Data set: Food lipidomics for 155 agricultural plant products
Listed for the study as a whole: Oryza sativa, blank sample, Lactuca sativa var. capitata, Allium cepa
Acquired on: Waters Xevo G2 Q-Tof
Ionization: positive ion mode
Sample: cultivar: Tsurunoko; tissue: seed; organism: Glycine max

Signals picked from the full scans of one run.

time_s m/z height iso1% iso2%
248 651.536 9.4e3 - -
250 880.587 8.4e4 - -
250 730.534 4.3e4 46 26
250 863.561 1.7e4 - -
255 758.567 3.3e6 47 12
255 816.621 8.1e3 38 7
256 417.367 1.6e4 - -
256 411.358 8.7e3 - -
258 784.582 1.2e6 47 13
258 716.520 6.9e5 43 11
258 746.569 4.8e3 - -
258 738.505 2.6e3 - -
260 842.633 8.8e3 45 -
262 942.740 6.8e3 - -
262 627.536 2.7e3 - -
264 742.536 9.8e4 47 13
264 734.568 4.5e4 - -
264 810.598 3.6e4 44 14
264 413.377 2.7e4 - -
264 882.604 7.6e3 48 -
264 806.564 3.6e3 - -
266 772.584 6.2e4 48 -
266 652.547 4.5e3 - -
268 630.508 7.9e4 47 10
268 798.598 1.7e4 50 13
268 391.282 9.0e3 - -
268 715.508 3.5e3 - -
268 730.526 3.5e3 - -
268 962.760 3.0e3 72 -
270 760.582 2.3e5 50 13
270 732.551 4.6e4 48 -
270 731.542 2.7e3 - -
272 940.724 6.1e3 60 -
272 814.596 3.6e3 - -
274 967.634 2.3e3 - -
276 718.538 4.3e4 38 -
277 786.600 1.3e6 47 14
277 844.652 1.1e4 40 -
279 808.581 1.5e4 43 12
281 812.615 3.0e4 51 13
283 586.517 9.0e3 - -
283 774.597 4.2e3 - -
285 744.551 7.8e4 49 14
285 653.454 1.1e4 41 -
286 632.524 3.9e5 42 10
286 615.497 2.1e4 - -
286 637.480 2.0e4 42 -
286 597.488 1.3e4 - -
286 674.556 7.8e3 - -
286 646.538 5.1e3 - -
286 660.556 4.3e3 30 -
288 672.519 1.5e4 - -
291 537.533 6.3e4 37 -
291 762.600 5.1e3 - -
291 620.526 3.4e3 - -
291 582.510 2.9e3 - -
292 923.720 2.5e3 - -
294 948.690 2.5e3 - -
296 613.478 7.7e3 - -
296 629.454 4.4e3 - -
297 608.523 9.0e4 43 9
297 788.613 5.3e4 46 13
297 942.736 1.5e4 57 -
297 118.087 5.6e3 - -
297 873.688 2.8e3 48 -
300 816.655 1.2e4 - -
300 648.552 5.9e3 - -
302 634.538 8.0e5 42 11
302 655.466 1.3e4 43 14
302 573.484 6.3e3 - -
302 591.494 5.1e3 - -
302 662.567 5.0e3 47 12
302 704.578 3.4e3 58 -
304 617.510 3.7e4 44 -
304 599.501 3.6e4 - -
304 639.493 2.4e4 42 10
304 940.720 5.9e3 65 -
304 714.504 4.9e3 - -
304 905.678 3.1e3 23 -
304 601.508 3.1e3 - -
306 674.533 1.3e5 - -
306 814.627 2.2e4 52 -
306 695.458 3.0e3 - -
308 787.611 2.6e3 - -
310 928.755 7.6e3 66 -
310 918.735 4.6e3 - -
310 875.707 3.6e3 51 -
310 622.536 2.5e3 63 -
312 944.749 2.6e4 64 -
312 949.707 5.0e3 71 -
312 712.488 2.4e3 39 -
313 922.710 1.9e4 68 -
315 615.493 1.9e4 40 -
315 631.466 9.1e3 43 -
315 624.553 5.0e3 35 -
315 958.736 4.0e3 57 58
315 337.271 3.4e3 - -
317 610.538 3.6e5 41 9
317 844.603 4.5e3 40 14
319 575.501 5.4e4 39 -
319 565.565 5.2e4 38 -
319 946.766 4.0e4 68 33
319 593.512 1.0e4 41 -
319 951.725 4.9e3 71 -
319 952.723 4.4e3 - -
321 907.698 6.7e3 54 -
321 943.736 6.4e3 - -
321 641.509 6.1e3 48 -
321 828.642 3.0e3 - -
321 657.485 2.8e3 22 -
321 392.286 2.3e3 - -
323 636.554 1.5e5 43 11
323 991.742 4.4e3 73 -
323 974.719 2.7e3 70 -
325 676.548 2.4e5 49 14
325 1017.758 7.2e4 63 23
325 1000.730 2.9e4 58 -
325 717.575 1.3e4 - -
325 601.516 1.2e4 - -
325 1022.714 6.1e3 51 -
325 619.523 4.1e3 - -
325 697.483 3.0e3 - -
325 965.764 2.8e3 - -
327 920.751 1.0e4 66 -
327 845.693 4.8e3 - -
327 930.776 2.9e3 68 -
329 924.726 9.9e4 62 -
329 965.745 5.4e3 72 -
329 866.677 2.5e3 - -
329 586.539 2.3e3 - -
331 929.678 6.5e3 - -
331 788.634 5.1e3 41 -
331 945.658 3.3e3 69 -
334 922.767 1.5e4 57 -
334 940.730 6.3e3 65 -
334 624.554 4.6e3 - -
335 852.668 7.6e3 - -
335 883.703 2.9e3 58 20
337 926.742 2.1e5 65 -
337 967.765 1.2e4 - -
337 918.734 4.3e3 52 -
337 962.723 2.9e3 80 -
337 893.719 2.9e3 - -
337 891.708 2.7e3 - -
339 993.761 4.5e4 61 24
339 948.783 2.3e4 62 29
339 612.556 2.3e4 46 11
339 976.734 2.3e4 64 24
339 909.718 4.1e3 - -
341 1019.776 1.4e5 69 24
341 1002.748 6.9e4 69 23
341 840.669 1.8e4 55 106
341 800.614 1.4e4 - -
341 1024.732 6.5e3 54 -
341 945.755 5.4e3 - -
341 972.786 5.3e3 49 -
341 970.792 2.4e3 - -
341 941.749 2.3e3 - -
343 900.726 2.5e4 69 -
343 853.670 5.3e3 - -
346 678.565 1.1e5 49 11
348 638.570 8.7e4 45 11
348 932.705 7.4e3 - -
348 968.771 6.7e3 - -
348 868.700 6.5e3 64 -
348 947.668 5.3e3 48 -
348 643.524 4.3e3 - -
348 872.641 3.2e3 55 -
350 942.739 1.4e4 76 -
350 603.534 9.3e3 - -
350 953.735 2.9e3 - -
350 828.670 2.6e3 63 -
350 621.542 2.3e3 - -
352 854.683 6.0e4 55 26
352 906.716 2.6e4 68 -
352 943.759 9.6e3 - -
352 974.798 7.9e3 72 -
352 964.736 5.9e3 - -
352 925.783 3.6e3 - -
352 966.730 3.3e3 - -
352 816.655 3.2e3 - -
354 995.775 1.3e5 67 23
354 978.748 7.4e4 67 21
354 682.635 4.9e3 - -
354 1000.736 4.6e3 74 -
354 956.782 2.7e3 72 -
354 966.742 2.4e3 - -
354 816.670 2.3e3 - -
356 928.756 3.5e5 64 -
356 933.716 7.0e3 53 -
356 949.684 4.2e3 63 -
356 893.721 4.0e3 64 62
358 1021.791 2.9e4 59 -
358 1004.766 1.4e4 - -
358 971.803 3.6e3 - -
358 690.504 2.8e3 - -
358 1006.761 2.6e3 - -
360 842.683 9.5e4 59 18
360 902.741 7.7e4 59 -
360 950.804 7.9e3 64 21
